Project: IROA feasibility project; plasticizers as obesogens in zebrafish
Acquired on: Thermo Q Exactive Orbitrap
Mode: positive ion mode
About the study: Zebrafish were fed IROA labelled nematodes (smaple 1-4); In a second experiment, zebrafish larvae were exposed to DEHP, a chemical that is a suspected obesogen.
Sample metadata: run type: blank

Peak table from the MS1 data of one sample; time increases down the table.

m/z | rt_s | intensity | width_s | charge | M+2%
73.532 | 693 | 5.3e4 | 3 | - | -
230.247 | 693 | 4.8e4 | 3 | 1 | -
172.169 | 693 | 3.1e4 | 3 | - | -
209.154 | 693 | 2.4e4 | 6 | - | -
123.045 | 693 | 1.8e4 | 85 | - | -
88.023 | 694 | 1.2e5 | 13 | - | -
169.159 | 694 | 7.5e4 | 9 | - | -
122.071 | 694 | 2.4e4 | 96 | - | -
73.532 | 695 | 5.7e4 | 3 | - | -
343.295 | 695 | 2.7e4 | 3 | - | -
251.200 | 695 | 1.6e4 | 4 | - | -
127.111 | 695 | 2.6e4 | 9 | - | -
353.218 | 695 | 1.8e4 | 11 | - | -
175.075 | 695 | 3.5e4 | 2 | - | -
296.164 | 695 | 1.8e4 | 3 | - | -
229.143 | 696 | 9.0e4 | 3 | - | -
315.090 | 696 | 2.5e4 | 2 | - | -
436.230 | 696 | 1.7e4 | 8 | - | -
293.109 | 696 | 4.4e4 | 2 | 1 | -
83.517 | 697 | 5.7e4 | 4 | - | -
262.177 | 697 | 1.6e4 | 2 | - | -
272.221 | 697 | 1.8e4 | 2 | - | -
102.008 | 697 | 8.0e4 | 6 | - | -
73.532 | 698 | 4.9e4 | 2 | - | -
81.070 | 698 | 2.7e4 | 3 | - | -
137.132 | 698 | 1.4e5 | 3 | 1 | -
243.099 | 698 | 1.6e4 | 2 | - | -
83.517 | 698 | 5.3e4 | 5 | - | -
221.117 | 698 | 2.5e4 | 3 | - | -
151.112 | 698 | 2.4e4 | 16 | - | -
259.094 | 698 | 1.6e4 | 2 | - | -
226.127 | 699 | 3.7e4 | 4 | - | -
348.275 | 699 | 3.3e4 | 3 | - | -
306.264 | 699 | 1.8e4 | 3 | - | -
165.091 | 700 | 2.8e4 | 3 | - | -
165.127 | 700 | 1.9e4 | 4 | - | -
89.507 | 700 | 1.4e5 | 8 | - | -
255.158 | 700 | 3.4e4 | 2 | - | -
194.106 | 700 | 2.8e4 | 4 | - | -
369.194 | 700 | 2.7e4 | 4 | 1 | -
277.216 | 700 | 1.9e4 | 4 | - | -
239.127 | 700 | 1.6e4 | 3 | - | -
211.133 | 701 | 2.8e4 | 4 | - | -
185.100 | 701 | 2.3e4 | 3 | - | -
197.625 | 701 | 1.6e4 | 4 | - | -
213.185 | 702 | 1.9e4 | 3 | - | -
89.507 | 702 | 1.2e5 | 3 | - | -
90.548 | 702 | 4.4e4 | 30 | - | -
90.550 | 702 | 3.4e4 | 9 | - | -
269.174 | 702 | 1.7e4 | 3 | - | -
102.006 | 703 | 7.7e4 | 20 | - | -
132.531 | 703 | 3.0e4 | 3 | - | -
91.504 | 703 | 2.4e4 | 4 | - | -
102.062 | 703 | 5.9e4 | 5 | - | -
73.532 | 703 | 5.2e4 | 5 | - | -
83.517 | 703 | 4.7e4 | 1 | - | -
333.263 | 703 | 1.9e4 | 2 | - | -
82.022 | 704 | 1.3e5 | 4 | - | -
155.106 | 704 | 1.2e5 | 3 | 1 | -
109.101 | 704 | 4.5e4 | 4 | - | -
158.570 | 704 | 1.6e4 | 2 | - | -
83.517 | 705 | 4.2e4 | 3 | - | -
137.096 | 705 | 1.8e4 | 4 | - | -
149.096 | 705 | 2.3e4 | 2 | - | -
221.151 | 705 | 1.8e4 | 3 | - | -
247.130 | 705 | 4.7e4 | 3 | - | -
73.532 | 706 | 5.4e4 | 3 | - | -
199.169 | 707 | 4.7e4 | 11 | - | -
91.528 | 707 | 1.8e4 | 16 | - | -
295.189 | 707 | 8.2e4 | 3 | 1 | -
124.544 | 707 | 3.9e4 | 133 | - | -
217.104 | 707 | 2.9e4 | 3 | - | -
195.101 | 707 | 2.5e4 | 3 | - | -
239.127 | 707 | 1.6e4 | 3 | - | -
213.148 | 708 | 1.1e5 | 3 | 1 | -
732.542 | 708 | 1.8e4 | 5 | - | -
81.014 | 708 | 1.6e4 | 4 | - | -
88.023 | 708 | 9.7e4 | 10 | - | -
249.145 | 708 | 2.2e4 | 4 | - | -
83.517 | 708 | 4.6e4 | 2 | - | -
89.507 | 708 | 1.1e5 | 4 | - | -
305.171 | 709 | 4.4e4 | 3 | - | -
113.059 | 709 | 2.5e4 | 4 | - | -
837.256 | 709 | 5.7e4 | 3 | 1 | -
265.178 | 709 | 3.7e4 | 3 | 1 | -
309.130 | 709 | 3.0e4 | 3 | - | -
281.173 | 710 | 1.9e4 | 3 | - | -
304.175 | 710 | 1.8e4 | 3 | - | -
83.517 | 710 | 4.6e4 | 1 | - | -
299.185 | 710 | 4.2e4 | 3 | - | -
309.205 | 710 | 2.6e4 | 3 | - | -
82.022 | 710 | 1.3e5 | 3 | - | -
327.217 | 710 | 2.6e4 | 2 | - | -
196.110 | 710 | 2.4e4 | 2 | - | -
99.014 | 710 | 3.8e4 | 11 | - | -
206.190 | 710 | 2.5e4 | 3 | - | -
172.169 | 711 | 6.8e4 | 3 | - | -
165.090 | 711 | 3.2e4 | 3 | - | -
131.533 | 712 | 8.6e4 | 1 | - | -
279.156 | 712 | 2.4e4 | 40 | - | -
221.151 | 712 | 1.7e4 | 4 | - | -
209.154 | 712 | 1.1e5 | 3 | 1 | -
327.180 | 712 | 2.4e4 | 3 | - | -
82.022 | 713 | 1.3e5 | 3 | - | -
73.532 | 713 | 5.3e4 | 4 | - | -
237.111 | 713 | 2.4e4 | 2 | - | -
333.263 | 714 | 2.5e4 | 2 | - | -
275.163 | 714 | 1.9e4 | 3 | - | -
188.061 | 714 | 9.7e4 | 3 | 2 | -
176.554 | 714 | 3.8e4 | 3 | 2 | -
289.177 | 714 | 2.8e4 | 3 | - | -
158.027 | 714 | 2.5e4 | 3 | - | -
297.241 | 714 | 1.9e4 | 3 | - | -
89.507 | 714 | 1.1e5 | 9 | - | -
265.105 | 714 | 2.9e4 | 3 | - | -
167.548 | 714 | 1.7e4 | 1 | - | -
249.184 | 714 | 1.6e4 | 3 | - | -
309.169 | 715 | 3.9e4 | 3 | 1 | -
96.055 | 715 | 2.3e4 | 51 | - | -
90.507 | 716 | 5.4e4 | 5 | - | -
465.340 | 716 | 6.6e4 | 5 | 1 | -
186.185 | 716 | 6.2e4 | 3 | - | -
487.322 | 716 | 4.9e4 | 5 | 1 | -
171.138 | 717 | 1.4e5 | 4 | - | -
265.178 | 717 | 3.7e4 | 3 | - | -
307.096 | 717 | 1.7e4 | 3 | - | -
82.022 | 717 | 1.1e5 | 3 | - | -
91.504 | 717 | 2.2e4 | 14 | - | -
88.023 | 718 | 1.0e5 | 2 | - | -
73.532 | 718 | 4.6e4 | 4 | - | -
157.122 | 719 | 1.2e5 | 3 | 1 | -
139.111 | 719 | 8.2e4 | 3 | 1 | -
99.014 | 719 | 3.5e4 | 13 | - | -
82.022 | 719 | 1.1e5 | 2 | - | -
102.007 | 719 | 6.6e4 | 17 | - | -
73.532 | 719 | 4.6e4 | 4 | - | -
169.159 | 719 | 7.8e4 | 3 | 1 | -
90.550 | 719 | 3.4e4 | 10 | - | -
89.506 | 720 | 1.1e5 | 1 | - | -
212.200 | 720 | 2.4e4 | 3 | - | -
151.005 | 720 | 2.2e4 | 41 | - | -
99.055 | 720 | 7.8e4 | 15 | - | -
229.179 | 721 | 2.9e4 | 3 | - | -
167.107 | 721 | 2.8e4 | 3 | - | -
293.173 | 721 | 5.7e4 | 3 | 1 | -
174.994 | 721 | 1.8e4 | 104 | - | -
235.130 | 721 | 4.0e4 | 3 | - | -
230.174 | 721 | 2.4e4 | 3 | - | -
225.148 | 721 | 2.2e4 | 3 | - | -
193.591 | 721 | 1.7e4 | 3 | - | -
255.158 | 722 | 6.5e4 | 3 | 1 | -
259.189 | 722 | 3.7e4 | 2 | - | -
216.095 | 722 | 3.3e4 | 2 | - | -
213.148 | 722 | 2.3e4 | 5 | - | -
82.022 | 722 | 1.1e5 | 11 | - | -
89.506 | 722 | 1.0e5 | 3 | - | -
367.332 | 723 | 7.5e4 | 3 | 1 | -
302.269 | 723 | 2.2e4 | 2 | - | -
389.313 | 723 | 4.6e4 | 3 | 1 | -
370.245 | 723 | 2.3e4 | 159 | - | -
89.507 | 724 | 1.1e5 | 5 | - | -
191.179 | 724 | 2.0e4 | 5 | - | -
172.169 | 724 | 8.6e4 | 3 | 1 | -
413.289 | 724 | 1.6e4 | 2 | - | -
83.517 | 725 | 3.5e4 | 11 | - | -
263.162 | 725 | 2.1e4 | 5 | - | -
102.064 | 726 | 3.5e4 | 3 | - | -
265.178 | 726 | 2.2e4 | 3 | - | -
790.587 | 726 | 1.6e4 | 5 | - | -
185.153 | 726 | 5.8e4 | 6 | 1 | -
209.190 | 726 | 7.6e4 | 5 | 1 | -
183.137 | 726 | 4.6e4 | 5 | - | -
88.023 | 727 | 9.9e4 | 12 | - | -
219.138 | 727 | 6.8e4 | 2 | 1 | -
161.096 | 727 | 7.0e4 | 3 | 1 | -
181.086 | 727 | 5.7e4 | 3 | 1 | -
179.106 | 727 | 2.6e4 | 3 | - | -
121.065 | 727 | 2.1e4 | 3 | - | -
219.606 | 728 | 1.3e5 | 2 | 2 | -
199.093 | 728 | 1.1e5 | 3 | 2 | -
374.164 | 728 | 3.6e4 | 3 | 1 | -
221.117 | 728 | 3.4e4 | 3 | - | -
165.054 | 728 | 3.3e4 | 2 | - | -
318.206 | 728 | 2.8e4 | 2 | - | -
151.075 | 728 | 2.6e4 | 5 | - | -
208.098 | 728 | 2.3e4 | 3 | - | -
328.210 | 728 | 8.5e4 | 3 | 1 | -
183.065 | 728 | 2.8e4 | 2 | - | -
102.028 | 728 | 4.6e4 | 3 | - | -
239.200 | 728 | 2.5e4 | 3 | - | -
158.040 | 728 | 1.9e4 | 46 | - | -
89.507 | 728 | 1.0e5 | 3 | - | -
419.241 | 728 | 3.4e4 | 3 | - | -
341.195 | 728 | 2.7e4 | 2 | - | -
233.151 | 729 | 1.7e4 | 3 | - | -
241.178 | 729 | 3.0e4 | 3 | - | -
211.169 | 729 | 2.9e4 | 5 | - | -
253.179 | 729 | 1.8e4 | 4 | - | -
337.235 | 730 | 2.1e4 | 2 | - | -
293.174 | 730 | 4.4e4 | 6 | 1 | -
216.096 | 731 | 1.0e5 | 2 | 2 | -
99.014 | 731 | 3.4e4 | 7 | - | -
204.588 | 731 | 2.8e4 | 3 | - | -
82.022 | 731 | 1.1e5 | 4 | - | -
195.583 | 731 | 2.2e4 | 2 | - | -
255.122 | 731 | 2.1e4 | 3 | - | -
237.111 | 731 | 1.8e4 | 2 | - | -
172.141 | 732 | 1.9e4 | 5 | - | -
317.279 | 732 | 6.1e4 | 3 | - | -
339.262 | 732 | 2.4e4 | 3 | - | -
413.289 | 732 | 1.7e4 | 2 | - | -
153.127 | 732 | 5.3e4 | 3 | - | -
135.080 | 733 | 9.7e4 | 8 | - | -
80.948 | 733 | 2.8e4 | 54 | - | -
161.987 | 733 | 1.6e4 | 8 | - | -
309.169 | 734 | 1.0e5 | 2 | 1 | -
90.548 | 734 | 3.0e4 | 19 | - | -
84.057 | 734 | 2.0e4 | 3 | - | -
317.136 | 734 | 1.8e4 | 2 | - | -
88.023 | 734 | 1.1e5 | 41 | - | -
119.014 | 734 | 1.6e4 | 6 | - | -
89.507 | 734 | 9.8e4 | 4 | - | -
413.332 | 734 | 2.0e4 | 3 | - | -
179.063 | 734 | 1.6e4 | 19 | - | -
84.058 | 734 | 2.5e4 | 1 | - | -
307.248 | 734 | 2.4e4 | 2 | - | -
219.047 | 734 | 1.8e4 | 4 | - | -
227.200 | 735 | 7.3e4 | 2 | 1 | -
263.221 | 735 | 4.1e4 | 2 | 1 | -
324.273 | 735 | 3.5e4 | 2 | 1 | -
312.228 | 735 | 2.6e4 | 3 | - | -
99.557 | 735 | 1.8e4 | 5 | - | -
83.080 | 735 | 1.6e4 | 3 | - | -
285.203 | 735 | 4.9e4 | 2 | - | -
73.532 | 735 | 4.2e4 | 8 | - | -
108.536 | 735 | 4.2e4 | 5 | - | -
280.248 | 735 | 4.1e4 | 2 | - | -
83.517 | 735 | 3.5e4 | 1 | - | -
209.189 | 735 | 2.2e4 | 3 | - | -
83.039 | 735 | 1.7e4 | 3 | - | -
99.055 | 735 | 8.3e4 | 2 | - | -
113.036 | 735 | 6.6e4 | 119 | - | -
241.215 | 735 | 1.7e4 | 3 | - | -
99.504 | 735 | 1.6e4 | 5 | - | -
102.007 | 736 | 5.9e4 | 4 | - | -
373.294 | 737 | 4.4e4 | 2 | 1 | -
91.504 | 737 | 2.7e4 | 57 | - | -
219.194 | 737 | 2.4e4 | 3 | - | -
99.055 | 737 | 7.8e4 | 7 | - | -
241.178 | 737 | 3.9e4 | 3 | - | -
413.289 | 737 | 2.5e4 | 2 | - | -
217.122 | 737 | 2.3e4 | 3 | - | -
83.517 | 738 | 3.3e4 | 4 | - | -
293.209 | 738 | 1.6e4 | 3 | - | -
295.189 | 738 | 6.1e4 | 3 | 1 | -
288.289 | 738 | 3.9e4 | 3 | 1 | -
90.550 | 738 | 2.6e4 | 21 | - | -
318.300 | 739 | 1.2e5 | 3 | 1 | -
82.022 | 739 | 9.7e4 | 6 | - | -
523.385 | 739 | 5.5e4 | 5 | 1 | -
340.281 | 739 | 3.1e4 | 3 | - | -
89.507 | 739 | 1.0e5 | 10 | - | -
125.132 | 739 | 1.9e4 | 5 | - | -
545.366 | 739 | 3.6e4 | 5 | 1 | -
391.306 | 741 | 6.8e4 | 2 | 1 | -
99.014 | 741 | 3.4e4 | 13 | - | -
345.226 | 741 | 2.0e4 | 3 | - | -
373.293 | 741 | 8.5e4 | 2 | 1 | -
355.283 | 741 | 3.8e4 | 2 | 1 | -
408.333 | 741 | 1.9e4 | 2 | - | -
82.022 | 741 | 9.0e4 | 31 | - | -
235.642 | 741 | 2.7e4 | 3 | - | -
309.169 | 742 | 2.3e4 | 3 | - | -
255.195 | 742 | 3.7e4 | 3 | - | -
189.606 | 742 | 2.4e4 | 3 | - | -
221.151 | 742 | 1.6e4 | 6 | - | -
183.174 | 742 | 5.4e4 | 9 | 1 | -
169.093 | 742 | 3.9e4 | 2 | - | -
235.167 | 742 | 2.0e4 | 4 | - | -
331.217 | 742 | 1.8e4 | 13 | - | -
374.061 | 742 | 1.7e4 | 3 | - | -
135.117 | 742 | 1.6e4 | 2 | - | -
111.117 | 743 | 1.2e5 | 3 | 1 | -
350.987 | 743 | 6.8e4 | 3 | 1 | 35
348.988 | 743 | 6.7e4 | 3 | - | -
239.162 | 743 | 5.4e4 | 3 | - | -
153.091 | 743 | 3.4e4 | 4 | - | -
250.999 | 743 | 2.5e4 | 3 | - | -
433.331 | 743 | 1.9e4 | 5 | - | -
372.065 | 743 | 1.7e4 | 3 | - | -
331.002 | 743 | 6.9e4 | 3 | - | -
265.178 | 743 | 1.9e4 | 3 | - | -
290.268 | 743 | 6.7e4 | 3 | 1 | -
73.532 | 743 | 4.5e4 | 5 | - | -
83.517 | 744 | 3.7e4 | 5 | - | -
437.193 | 744 | 1.9e4 | 3 | - | -
89.060 | 745 | 1.9e4 | 4 | - | -
83.517 | 746 | 3.4e4 | 3 | - | -
382.316 | 746 | 3.3e4 | 3 | 1 | -
129.091 | 746 | 1.8e4 | 10 | - | -
89.506 | 746 | 9.3e4 | 1 | - | -
103.075 | 746 | 7.1e4 | 3 | - | -
277.178 | 746 | 4.1e4 | 8 | 1 | -
172.051 | 746 | 2.5e4 | 3 | - | -
188.106 | 746 | 2.2e4 | 2 | - | -
368.299 | 746 | 1.8e4 | 3 | - | -
107.070 | 746 | 3.8e4 | 3 | - | -
102.061 | 747 | 5.3e4 | 36 | - | -
350.987 | 747 | 2.6e4 | 3 | - | -
331.002 | 747 | 2.4e4 | 3 | - | -
213.148 | 748 | 1.2e5 | 3 | 1 | -
191.143 | 748 | 7.6e4 | 3 | 1 | -
195.137 | 748 | 6.2e4 | 3 | 1 | -
227.164 | 748 | 2.8e4 | 4 | - | -
217.122 | 748 | 1.8e4 | 3 | - | -
89.506 | 749 | 8.4e4 | 3 | - | -
73.532 | 750 | 3.8e4 | 9 | - | -
229.143 | 750 | 1.6e4 | 3 | - | -
273.206 | 750 | 2.8e4 | 3 | - | -
252.122 | 750 | 1.9e4 | 3 | - | -
102.007 | 751 | 5.0e4 | 7 | - | -
311.185 | 751 | 1.3e5 | 3 | 1 | -
293.174 | 751 | 3.4e4 | 3 | - | -
310.234 | 751 | 3.2e4 | 3 | - | -
216.096 | 751 | 2.7e4 | 2 | - | -
151.112 | 751 | 1.8e4 | 6 | - | -
211.169 | 751 | 3.7e4 | 8 | - | -
288.252 | 751 | 3.3e4 | 3 | - | -
137.096 | 752 | 1.9e4 | 3 | - | -
193.158 | 752 | 2.1e4 | 5 | - | -
84.057 | 752 | 1.6e4 | 3 | - | -
281.247 | 752 | 1.6e4 | 3 | - | -
299.257 | 752 | 1.6e4 | 3 | - | -
89.507 | 753 | 8.9e4 | 4 | - | -
99.014 | 753 | 2.8e4 | 35 | - | -
307.224 | 753 | 1.7e4 | 4 | - | -
256.226 | 753 | 2.8e4 | 14 | - | -
185.626 | 753 | 5.1e4 | 232 | - | -
173.916 | 753 | 1.9e4 | 32 | - | -
102.028 | 754 | 4.8e4 | 6 | - | -
384.295 | 754 | 1.9e4 | 3 | - | -
243.194 | 754 | 2.7e4 | 3 | - | -
89.506 | 755 | 8.2e4 | 4 | - | -
323.256 | 755 | 2.6e4 | 4 | - | -
189.606 | 755 | 4.2e4 | 2 | - | -
217.180 | 755 | 1.0e5 | 3 | 1 | -
112.520 | 755 | 2.4e4 | 66 | - | -
283.262 | 755 | 1.8e4 | 3 | - | -
186.185 | 755 | 1.6e4 | 3 | - | -
89.107 | 755 | 1.6e4 | 2 | - | -
193.122 | 755 | 1.3e5 | 3 | 1 | -
169.093 | 755 | 6.0e4 | 3 | 2 | -
83.517 | 755 | 3.2e4 | 9 | - | -
278.208 | 755 | 3.1e4 | 11 | - | -
178.099 | 756 | 1.8e4 | 3 | - | -
337.235 | 756 | 1.8e4 | 3 | - | -
244.263 | 757 | 1.4e5 | 3 | 1 | -
158.096 | 757 | 1.8e4 | 97 | - | -
241.143 | 757 | 8.2e4 | 2 | 1 | -
310.258 | 757 | 4.9e4 | 3 | 1 | -
235.132 | 757 | 2.9e4 | 14 | - | -
281.174 | 757 | 1.8e4 | 3 | - | -
181.122 | 757 | 9.4e4 | 3 | 1 | -
87.080 | 757 | 2.6e4 | 2 | - | -
201.588 | 757 | 1.6e4 | 2 | - | -
181.076 | 757 | 2.5e4 | 3 | - | -
170.570 | 757 | 2.1e4 | 3 | - | -
109.101 | 758 | 2.2e4 | 17 | - | -
548.155 | 758 | 2.6e4 | 3 | 2 | -
462.351 | 759 | 1.9e4 | 5 | 2 | -
603.409 | 759 | 1.9e4 | 5 | - | -
102.007 | 759 | 4.4e4 | 20 | - | -
158.040 | 759 | 1.6e4 | 33 | - | -
102.028 | 759 | 3.6e4 | 5 | - | -
73.532 | 759 | 3.5e4 | 9 | - | -
253.106 | 759 | 2.7e4 | 2 | - | -
263.162 | 759 | 1.8e4 | 44 | - | -
89.506 | 759 | 8.0e4 | 2 | - | -
71.085 | 759 | 1.7e4 | 4 | - | -
85.101 | 760 | 6.0e4 | 3 | - | -
293.152 | 760 | 5.5e4 | 3 | - | -
581.423 | 760 | 3.1e4 | 5 | - | -
186.185 | 760 | 2.2e4 | 3 | - | -
598.450 | 760 | 9.8e4 | 5 | 1 | 10
243.194 | 761 | 1.8e4 | 3 | - | -
330.227 | 761 | 9.5e4 | 3 | 1 | -
239.127 | 761 | 5.5e4 | 2 | - | -
335.183 | 761 | 4.5e4 | 3 | 1 | -
225.111 | 761 | 2.6e4 | 2 | - | -
288.289 | 761 | 8.5e4 | 3 | 1 | -
217.104 | 761 | 7.2e4 | 2 | 2 | -
267.194 | 761 | 3.5e4 | 3 | - | -
288.253 | 761 | 1.6e4 | 3 | - | -
92.522 | 763 | 8.3e4 | 13 | - | -
195.138 | 763 | 2.3e4 | 4 | - | -
299.256 | 763 | 8.6e4 | 2 | 1 | -
241.178 | 763 | 3.2e4 | 3 | - | -
219.195 | 763 | 1.1e5 | 3 | 1 | -
236.222 | 763 | 7.2e4 | 3 | 1 | -
317.268 | 763 | 4.4e4 | 2 | 1 | -
